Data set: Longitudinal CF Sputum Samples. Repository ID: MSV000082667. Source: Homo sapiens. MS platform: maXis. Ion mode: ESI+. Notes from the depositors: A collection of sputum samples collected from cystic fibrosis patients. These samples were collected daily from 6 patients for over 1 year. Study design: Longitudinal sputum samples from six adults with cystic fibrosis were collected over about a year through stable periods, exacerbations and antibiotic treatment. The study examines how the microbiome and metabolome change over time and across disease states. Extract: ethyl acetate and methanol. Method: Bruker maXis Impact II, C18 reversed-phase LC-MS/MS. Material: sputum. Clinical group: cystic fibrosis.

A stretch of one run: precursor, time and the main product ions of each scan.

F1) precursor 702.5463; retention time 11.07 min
95.0867 2
125.0005 3
155.0095 2
184.0728 100
185.0732 6
252.2655 5
264.2681 69
265.2719 11
266.2781 5
279.2737 5
282.2790 6
284.2957 2
337.2726 15
339.2893 30
340.2932 8
364.2640 7
502.4967 6
503.4977 3
520.5044 6
521.5122 4
561.5167 3
682.5453 3
684.5632 2

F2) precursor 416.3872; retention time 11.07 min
122.0940 8
130.0726 3
150.0910 11
150.1551 2
151.0997 14
153.0552 2
158.1063 2
169.0779 2
219.1863 2
221.0744 3
235.1911 2
414.3927 2
416.3878 100

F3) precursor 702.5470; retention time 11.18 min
184.0720 100
184.1242 2
185.0753 4
252.2696 4
264.2692 32
265.2731 6
279.2691 4
282.2753 6
337.2726 17
338.2774 3
339.2901 26
340.2949 5
364.2639 8
502.4941 3
520.5110 4
561.5295 3
699.4800 2

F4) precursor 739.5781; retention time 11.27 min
135.0441 2
135.1207 2
146.9778 3
149.1286 2
164.9937 3
184.0722 100
185.0713 10
186.0752 7
218.1529 3
223.0930 3
262.1409 4
287.2330 3
288.1218 3
290.1346 8
292.1369 3
306.1278 6
308.1507 45
308.7567 3
309.1539 10
324.1451 3
326.1616 2
351.2500 2
361.2670 6
363.1654 6
537.5231 7
538.5349 3
555.4772 3
597.4824 3
599.5009 4
601.5210 9
683.4980 17
684.5052 7
735.5671 5
736.5736 4
736.6309 3
737.4785 67

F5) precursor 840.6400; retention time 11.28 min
86.0933 10
95.0837 9
184.0723 100
184.1072 7
185.0718 10
256.1622 7
269.1731 5
291.1637 6
319.1651 5
361.3314 6
380.2080 6
436.2787 5
522.2942 5
602.5151 5
612.1873 8
631.6205 6
637.5671 5
640.6049 6
654.5829 7
661.5463 5
722.4784 7
778.5398 6
780.5532 6
781.5266 5
782.5620 11
783.5329 15
785.5598 9
836.6531 7
837.6027 7
838.6060 6
838.6747 8

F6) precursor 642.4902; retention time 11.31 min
147.0459 9
165.0520 6
176.0413 7
183.0652 7
211.0599 100
212.0619 11
213.0725 6
214.0739 9
252.2685 6
255.1247 7
262.2462 7
263.1628 7
264.2706 7
283.2658 13
291.1587 6
305.1763 6
325.2008 5
327.1406 9
335.2190 6
376.3679 5
541.4496 8
555.5053 6
603.5458 8
639.3491 5
640.5651 11

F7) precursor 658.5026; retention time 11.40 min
183.0627 7
225.0796 8
265.1300 7
283.2589 5
285.2240 7
291.1945 6
296.1827 6
312.1857 9
326.3080 6
339.2137 10
340.2316 5
388.2529 6
389.2607 5
416.1970 5
419.2366 9
432.2375 7
435.2408 9
488.3145 7
544.3569 22
545.3660 11
546.3792 24
547.3749 8
655.4934 14
656.4863 100
656.6243 13
658.5099 91

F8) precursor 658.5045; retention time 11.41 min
119.0897 5
137.0567 4
165.0483 4
191.1344 3
225.0754 9
227.0894 7
228.0982 3
229.1546 4
265.1248 5
279.2000 5
297.2067 4
302.2180 4
317.1674 3
320.1115 7
339.2793 4
370.2517 6
371.3132 3
414.2276 5
432.2383 7
433.2366 3
544.3550 20
545.3607 6
546.3744 24
547.3807 7
655.4899 7
655.5356 3
655.6325 3
656.4862 42
656.6233 9
658.5033 100

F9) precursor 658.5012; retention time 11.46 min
163.1096 2
189.0621 2
197.0788 3
210.0855 3
218.1129 4
225.0731 3
227.0865 6
228.0970 3
230.1544 3
251.2072 3
263.1124 4
266.1332 2
275.2069 2
302.0933 2
322.1228 2
323.2061 2
389.2406 2
414.2250 4
417.2918 3
432.2301 14
433.2465 2
434.2529 6
436.2534 3
544.3580 4
545.3764 4
546.3751 21
547.3858 14
599.5367 2
601.4617 3
620.6452 3
655.4871 5
655.6268 3
656.4838 27
656.5513 2
658.5013 100

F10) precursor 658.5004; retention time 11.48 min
137.0512 1
187.0614 1
195.0658 2
213.1125 2
225.0711 1
227.0893 3
255.2549 1
282.3191 1
283.2562 1
311.2983 1
370.2447 2
373.2310 1
374.3050 1
417.2619 1
420.2010 1
427.3165 1
434.2489 6
435.2556 3
502.3963 1
544.3607 2
544.4118 1
545.3723 2
546.3782 21
547.3839 4
595.5181 1
642.5132 1
656.4720 4
656.5924 1
658.4973 100

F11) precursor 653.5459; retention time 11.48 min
106.0711 6
107.0463 6
153.0580 6
162.1333 6
163.1079 5
164.0658 6
190.1206 6
192.1359 34
208.1330 9
220.0865 4
234.1133 6
236.1298 11
237.0997 5
238.1419 6
243.0894 6
264.1218 100
265.1255 40
266.1180 4
277.2201 5
282.1294 29
305.1726 4
333.2379 4
338.2326 4
347.2417 5
432.2345 5
448.4109 4
475.2998 5
612.5290 5

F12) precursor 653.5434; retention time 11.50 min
115.0891 4
121.0655 4
150.1272 4
163.1168 6
175.1064 4
190.1268 14
191.1285 4
192.1407 27
209.1141 7
218.1139 4
236.1242 12
237.1388 6
238.1414 9
251.1554 3
264.1212 100
265.1252 11
266.1318 4
282.1342 32
282.2989 4
283.1337 10
283.2743 4
285.0909 4
295.1519 5
328.2785 3
335.2162 4
338.2696 4
352.2418 3
371.3276 3
378.3302 3
401.3058 3
483.3999 4
545.3994 4
546.3779 8
555.3672 3
651.4196 3
651.5367 3
